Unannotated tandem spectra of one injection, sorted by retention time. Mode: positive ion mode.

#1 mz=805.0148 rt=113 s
	485.2639 : 22
	544.3390 : 100
	545.3469 : 8
	658.2397 : 6
	761.4059 : 3
	805.0122 : 38

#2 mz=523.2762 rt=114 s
	86.0974 : 4
	104.1077 : 24
	105.1107 : 7
	124.9992 : 6
	184.0735 : 100
	185.0762 : 31
	340.2925 : 6
	446.2769 : 3
	505.3511 : 65
	521.6991 : 6

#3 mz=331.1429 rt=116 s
	149.0235 : 4
	150.0256 : 3
	205.1004 : 10
	219.1160 : 6
	220.1247 : 71
	223.1473 : 7
	234.1399 : 3
	235.1481 : 100
	313.1407 : 7
	314.1457 : 5

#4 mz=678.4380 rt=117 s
	184.0735 : 8
	532.3403 : 4
	616.1754 : 3
	617.1855 : 12
	618.1848 : 100
	620.3942 : 28
	678.4302 : 57

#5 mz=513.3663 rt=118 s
	184.0734 : 4
	185.0756 : 3
	186.0773 : 3
	457.1531 : 100
	495.3537 : 5
	513.3657 : 62

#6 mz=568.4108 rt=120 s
	184.0732 : 12
	492.3474 : 7
	510.3573 : 100
	568.4100 : 14

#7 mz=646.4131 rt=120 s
	184.0730 : 18
	586.2842 : 1
	586.3245 : 2
	587.2905 : 1
	644.3662 : 1
	646.4102 : 100

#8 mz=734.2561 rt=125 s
	616.1787 : 100
	674.2316 : 23
	734.2564 : 15

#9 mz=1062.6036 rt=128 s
	473.2634 : 4
	530.3651 : 4
	531.3709 : 4
	532.3411 : 100
	553.2551 : 9
	554.2591 : 13
	574.3665 : 3

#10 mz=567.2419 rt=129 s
	59.0624 : 13
	184.0770 : 1
	384.2593 : 1
	447.2769 : 7
	447.3021 : 2
	507.2069 : 3
	507.2530 : 1
	507.2673 : 1
	508.2373 : 1
	509.3799 : 4
	526.2407 : 6
	526.2767 : 1
	546.3580 : 3
	549.3676 : 3
	567.2406 : 100

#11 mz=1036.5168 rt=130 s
	397.2010 : 7
	411.1805 : 3
	531.2745 : 100
	547.2701 : 5
	548.3004 : 57
	1036.5146 : 43

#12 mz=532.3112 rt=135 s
	104.1080 : 3
	119.0855 : 100
	120.0884 : 42
	133.0636 : 20
	134.0680 : 7
	235.1485 : 5
	236.1505 : 4
	243.0989 : 4
	263.1267 : 11
	264.1316 : 8
	307.1184 : 7
	308.1177 : 8
	391.3210 : 4
	397.1958 : 6
	398.2062 : 22
	411.1787 : 6
	412.1858 : 17
	473.2622 : 58
	530.5891 : 4

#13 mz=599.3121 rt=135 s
	69.0467 : 3
	111.0913 : 5
	119.0878 : 4
	133.0602 : 2
	162.9396 : 2
	184.0777 : 3
	219.1709 : 3
	253.1587 : 1
	263.1341 : 4
	321.2268 : 1
	397.2007 : 5
	411.1887 : 3
	447.2358 : 1
	526.2971 : 4
	531.2813 : 28
	539.3104 : 1
	546.3378 : 3
	558.4485 : 6
	562.3359 : 2
	581.3711 : 1
	582.2477 : 5
	599.3083 : 100

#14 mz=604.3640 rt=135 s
	74.0986 : 10
	146.9794 : 4
	341.3075 : 7
	487.2800 : 28
	531.2698 : 3
	546.3586 : 100

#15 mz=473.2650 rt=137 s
	59.0627 : 15
	295.1920 : 1
	353.1626 : 1
	377.1880 : 2
	413.2146 : 3
	413.3098 : 1
	417.1824 : 1
	432.2386 : 1
	438.3674 : 1
	473.2675 : 100

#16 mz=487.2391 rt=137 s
	146.9825 : 29
	151.0466 : 5
	151.0552 : 7
	217.0992 : 40
	235.1085 : 100
	281.0722 : 72
	341.3070 : 38
	427.2520 : 6
	429.3908 : 7
	431.1691 : 8
	443.2382 : 7
	444.2862 : 11
	446.1281 : 9
	470.3004 : 7
	485.6972 : 5

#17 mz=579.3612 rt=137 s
	301.1422 : 100
	301.2128 : 33
	523.3619 : 5

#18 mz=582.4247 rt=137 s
	184.0732 : 19
	506.3606 : 6
	524.3734 : 100
	582.4276 : 16

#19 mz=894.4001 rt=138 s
	521.1428 : 3
	594.1669 : 8
	616.1777 : 5
	638.1619 : 69
	656.1714 : 11
	894.4052 : 100

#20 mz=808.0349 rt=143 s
	487.2828 : 18
	546.3568 : 100
	547.3615 : 3
	808.0413 : 30

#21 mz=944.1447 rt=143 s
	104.1081 : 6
	487.2845 : 7
	487.3042 : 1
	546.3602 : 26
	547.3614 : 4
	816.0253 : 23
	901.4665 : 3
	941.1600 : 2
	944.1396 : 100

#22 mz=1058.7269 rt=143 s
	524.3738 : 19
	546.3555 : 10
	1047.7415 : 100
	1048.7377 : 10
	1058.7273 : 75

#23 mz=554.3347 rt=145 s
	104.1077 : 14
	162.9472 : 2
	184.0742 : 3
	203.0082 : 7
	262.0814 : 4
	321.0258 : 3
	377.0919 : 5
	433.1649 : 5
	447.2266 : 3
	459.2245 : 5
	487.2588 : 2
	487.2859 : 9
	496.3459 : 17
	503.2467 : 5
	503.2757 : 3
	506.3001 : 5
	528.2711 : 2
	537.1918 : 8
	537.2231 : 2
	546.3528 : 39
	552.5717 : 2
	554.3373 : 100

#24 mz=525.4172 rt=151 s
	86.0973 : 5
	104.1078 : 29
	105.1108 : 9
	125.0000 : 7
	184.0737 : 100
	185.0766 : 38
	258.1122 : 4
	342.3108 : 10
	448.2939 : 4
	507.3677 : 89
	523.7054 : 8

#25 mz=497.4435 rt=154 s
	89.0609 : 18
	90.0629 : 3
	133.0853 : 27
	134.0902 : 8
	177.1127 : 15
	178.1162 : 5
	184.0733 : 7
	195.1213 : 4
	239.1501 : 4
	240.1511 : 4
	283.1751 : 100
	284.1801 : 86
	479.3474 : 3
	480.3997 : 60

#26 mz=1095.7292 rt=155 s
	457.3515 : 32
	458.3556 : 41
	459.2316 : 4
	459.3335 : 3
	459.3566 : 16
	530.3235 : 5
	530.3804 : 25
	546.3461 : 5
	546.3691 : 3
	550.3817 : 4
	572.3558 : 2
	572.3771 : 2
	614.1734 : 2
	638.2946 : 2
	659.2931 : 2
	697.3921 : 2
	717.2278 : 3
	1034.6161 : 1
	1035.6265 : 2
	1043.7316 : 2
	1065.4523 : 2
	1095.7301 : 100

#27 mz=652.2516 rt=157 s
	124.9980 : 4
	184.0727 : 100
	185.0759 : 19
	186.0773 : 11
	551.3870 : 9
	579.2274 : 24
	581.2604 : 6
	592.4808 : 4
	635.2919 : 80
	635.4001 : 4
	644.3091 : 4
	650.3522 : 4
	652.2427 : 4

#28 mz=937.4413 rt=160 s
	301.1415 : 42
	659.2902 : 99
	937.4453 : 100

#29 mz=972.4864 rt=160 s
	581.2445 : 14
	637.3074 : 100
	638.3139 : 13
	654.3345 : 49
	655.3397 : 4
	972.4848 : 35

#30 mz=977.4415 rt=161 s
	659.2896 : 94
	660.2942 : 10
	977.4427 : 100

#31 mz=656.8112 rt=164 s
	525.1811 : 6
	526.1798 : 3
	527.1879 : 8
	581.2439 : 30
	582.2410 : 9
	583.2507 : 34
	584.2579 : 3
	616.1791 : 4
	637.3080 : 100
	638.3120 : 4
	639.3141 : 96
	640.3159 : 19
	648.2955 : 4
	654.3333 : 18
	656.8089 : 36

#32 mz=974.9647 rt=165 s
	581.2429 : 8
	637.3041 : 100
	638.3054 : 9
	654.3326 : 22
	655.3401 : 3
	659.2863 : 64
	660.2875 : 4
	966.4438 : 5
	974.9667 : 88

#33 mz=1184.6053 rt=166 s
	397.2032 : 5
	531.2759 : 100
	548.3019 : 11
	637.3070 : 17
	654.3354 : 8
	1184.6082 : 65

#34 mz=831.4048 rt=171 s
	553.2578 : 100
	831.4160 : 18

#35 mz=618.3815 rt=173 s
	88.0807 : 2
	88.1132 : 21
	119.0851 : 2
	307.1146 : 1
	400.1916 : 1
	500.1531 : 2
	501.2870 : 4
	531.2725 : 4
	531.3011 : 2
	558.1713 : 2
	559.1670 : 9
	559.2015 : 1
	560.3552 : 1
	560.3769 : 4
	616.2169 : 1
	618.3737 : 100

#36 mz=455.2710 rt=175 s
	102.1309 : 3
	177.1335 : 4
	184.0686 : 3
	321.2102 : 100
	395.1995 : 3
	395.2289 : 7
	395.2483 : 20
	395.2737 : 12
	397.3292 : 6
	413.2487 : 3
	414.2406 : 5
	414.2712 : 38

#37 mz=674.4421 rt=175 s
	184.0722 : 14
	614.1813 : 75
	616.1793 : 58
	674.4394 : 100

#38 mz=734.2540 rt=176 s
	616.1780 : 100
	638.1586 : 4
	674.2313 : 22
	734.2472 : 15

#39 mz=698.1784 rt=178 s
	521.1433 : 11
	594.1714 : 18
	638.1613 : 100
	656.1757 : 13
	698.1828 : 69

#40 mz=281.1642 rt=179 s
	121.0281 : 4
	122.0308 : 4
	149.0229 : 62
	150.0260 : 83
	151.0276 : 100
	205.0879 : 5
	206.0904 : 9
	207.0914 : 19
	281.1652 : 34

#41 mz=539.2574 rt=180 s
	104.1048 : 2
	107.0494 : 2
	115.0535 : 1
	117.0684 : 1
	131.0828 : 2
	133.0667 : 1
	159.0812 : 23
	175.0173 : 7
	184.0718 : 9
	185.0721 : 3
	231.0794 : 8
	253.1210 : 4
	261.1129 : 5
	433.1252 : 1
	453.2424 : 1
	477.2340 : 2
	483.1902 : 11
	521.3735 : 3
	521.4026 : 2
	521.4259 : 1
	523.4619 : 1
	539.2604 : 100

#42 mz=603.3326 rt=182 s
	59.0623 : 4
	73.0756 : 1
	184.0711 : 1
	229.0016 : 2
	379.1059 : 1
	435.1731 : 10
	541.2512 : 1
	545.2859 : 3
	545.3107 : 1
	562.2392 : 1
	585.4614 : 1
	586.3281 : 1
	603.3366 : 100

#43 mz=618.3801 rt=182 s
	88.0777 : 1
	88.1126 : 29
	119.0850 : 1
	397.2133 : 1
	435.1690 : 2
	531.2791 : 6
	558.1680 : 2
	559.1696 : 8
	618.3734 : 100

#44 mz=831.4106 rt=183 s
	301.1406 : 7
	553.2581 : 100
	813.5611 : 3
	831.4125 : 21

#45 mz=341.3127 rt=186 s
	59.0621 : 100
	85.0664 : 12
	91.0610 : 13
	152.0595 : 8
	158.9966 : 9
	167.0842 : 11
	183.1002 : 9
	185.0938 : 9
	214.9546 : 22
	215.0235 : 10
	229.0281 : 5
	239.2368 : 4
	247.0620 : 11
	301.1430 : 65
	323.2281 : 27
	323.2629 : 9
	341.3160 : 89

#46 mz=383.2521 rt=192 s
	301.1447 : 15
	323.2273 : 100
	324.2285 : 6
	341.2398 : 5
	383.2554 : 60

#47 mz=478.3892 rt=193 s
	88.1110 : 60
	133.0651 : 5
	133.9800 : 11
	151.1432 : 2
	168.0013 : 15
	205.1292 : 3
	281.0429 : 4
	309.2096 : 8
	309.2270 : 4
	315.1358 : 2
	329.2435 : 6
	419.2894 : 2
	419.3100 : 13
	419.3236 : 2
	437.1960 : 40
	442.2046 : 10
	443.2663 : 7
	443.3585 : 22
	461.3481 : 31
	478.3833 : 100

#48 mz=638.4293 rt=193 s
	59.0622 : 13
	526.1875 : 1
	578.3275 : 1
	582.2463 : 3
	594.1707 : 1
	620.3151 : 1
	621.3183 : 4
	621.3555 : 1
	636.3841 : 1
	638.4307 : 100

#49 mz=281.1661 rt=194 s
	121.0272 : 4
	122.0335 : 4
	123.0316 : 5
	149.0216 : 68
	150.0251 : 84
	151.0278 : 100
	205.0870 : 6
	206.0875 : 8
	207.0920 : 25
	281.1641 : 28

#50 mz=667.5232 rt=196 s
	309.2104 : 14
	323.2256 : 20
	327.2201 : 1
	341.2365 : 1
	383.2493 : 4
	607.4996 : 19
	667.5199 : 100

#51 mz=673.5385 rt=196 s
	329.2431 : 100
	367.2823 : 17
	389.2665 : 5
	673.5364 : 68

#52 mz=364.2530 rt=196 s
	253.2534 : 4
	254.2557 : 4
	255.2594 : 9
	273.2736 : 3
	323.2267 : 100
	327.2925 : 6
	329.2956 : 67
	341.2324 : 4
	347.3090 : 42
	364.2556 : 8

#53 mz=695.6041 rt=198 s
	350.3051 : 7
	351.3094 : 100
	580.5407 : 38
	695.6019 : 38

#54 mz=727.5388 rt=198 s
	309.2111 : 9
	323.2299 : 3
	383.2528 : 6
	443.2698 : 23
	607.5038 : 3
	667.5222 : 100
	668.4019 : 3
	727.5421 : 12

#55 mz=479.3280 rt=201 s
	59.0626 : 21
	88.1126 : 39
	89.1156 : 10
	140.0697 : 3
	141.0736 : 1
	164.0707 : 1
	176.0687 : 1
	177.0751 : 1
	301.1440 : 1
	391.2881 : 1
	413.2672 : 2
	415.3754 : 4
	419.2310 : 1
	419.3618 : 2
	435.2680 : 1
	443.1998 : 1
	443.3707 : 9
	461.2370 : 2
	461.3857 : 23
	479.3280 : 100

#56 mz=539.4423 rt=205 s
	59.0624 : 18
	128.9534 : 1
	133.0858 : 1
	149.0175 : 1
	167.9871 : 1
	184.0750 : 2
	219.1674 : 2
	261.1136 : 13
	413.2858 : 3
	453.2052 : 1
	453.2513 : 2
	453.2773 : 2
	477.2252 : 2
	479.2005 : 2
	481.2248 : 1
	481.2665 : 5
	495.2772 : 1
	495.3078 : 8
	495.3283 : 2
	521.4202 : 1
	522.3826 : 2
	539.4415 : 100

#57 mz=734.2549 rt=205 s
	616.1765 : 100
	638.1568 : 4
	674.2300 : 21
	734.2542 : 11

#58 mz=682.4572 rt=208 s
	59.0629 : 7
	119.0887 : 3
	133.0614 : 4
	279.1267 : 2
	307.1164 : 3
	397.2069 : 3
	411.1678 : 2
	429.1772 : 3
	531.2733 : 10
	545.2463 : 6
	581.2894 : 3
	600.3869 : 3
	614.1774 : 3
	620.2907 : 3
	622.1825 : 12
	622.2145 : 4
	637.3202 : 9
	637.3417 : 12
	665.3428 : 16
	665.3682 : 8
	665.5265 : 4
	682.4499 : 100

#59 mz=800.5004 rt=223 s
	59.0627 : 3
	149.0234 : 4
	150.0270 : 2
	167.0343 : 1
	184.0730 : 2
	262.1568 : 1
	279.1591 : 1
	280.1574 : 1
	281.1638 : 1
	391.2841 : 11
	392.2876 : 17
	393.2908 : 11
	409.3160 : 1
	740.2917 : 1
	740.3858 : 1
	782.5079 : 1
	782.5374 : 3
	782.5722 : 1
	783.4443 : 1
	800.5018 : 100

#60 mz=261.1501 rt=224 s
	59.0625 : 15
	98.9745 : 100
	99.9764 : 20
	140.0041 : 79
	140.9641 : 12
	140.9984 : 89
	159.0279 : 22
	159.0424 : 13
	159.9961 : 38
	160.0291 : 19
	220.0332 : 15
	244.1232 : 31

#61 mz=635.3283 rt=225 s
	163.1101 : 2
	219.1744 : 3
	223.0473 : 1
	241.1915 : 1
	271.2053 : 2
	279.1140 : 2
	361.1006 : 2
	467.1381 : 6
	500.1509 : 1
	523.1998 : 12
	579.2673 : 19
	618.1805 : 3
	635.3260 : 100

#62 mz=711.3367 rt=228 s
	59.0630 : 12
	266.9842 : 8
	321.1563 : 3
	413.2683 : 2
	413.2898 : 2
	433.3663 : 2
	582.2896 : 3
	583.0970 : 3
	583.1318 : 9
	609.1526 : 9
	616.1685 : 3
	649.2112 : 1
	650.1357 : 1
	651.1338 : 16
	651.3311 : 1
	651.3564 : 3
	711.3446 : 100

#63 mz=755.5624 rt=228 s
	126.0222 : 4
	337.2569 : 5
	355.2642 : 6
	462.2677 : 27
	480.2806 : 100
	498.2917 : 54
	738.5338 : 45
	755.5641 : 51

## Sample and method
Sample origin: Mus musculus
Sample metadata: treatment: high-fat diet; material: plasma; strain: C57BL/6; time: 24 weeks of age
Data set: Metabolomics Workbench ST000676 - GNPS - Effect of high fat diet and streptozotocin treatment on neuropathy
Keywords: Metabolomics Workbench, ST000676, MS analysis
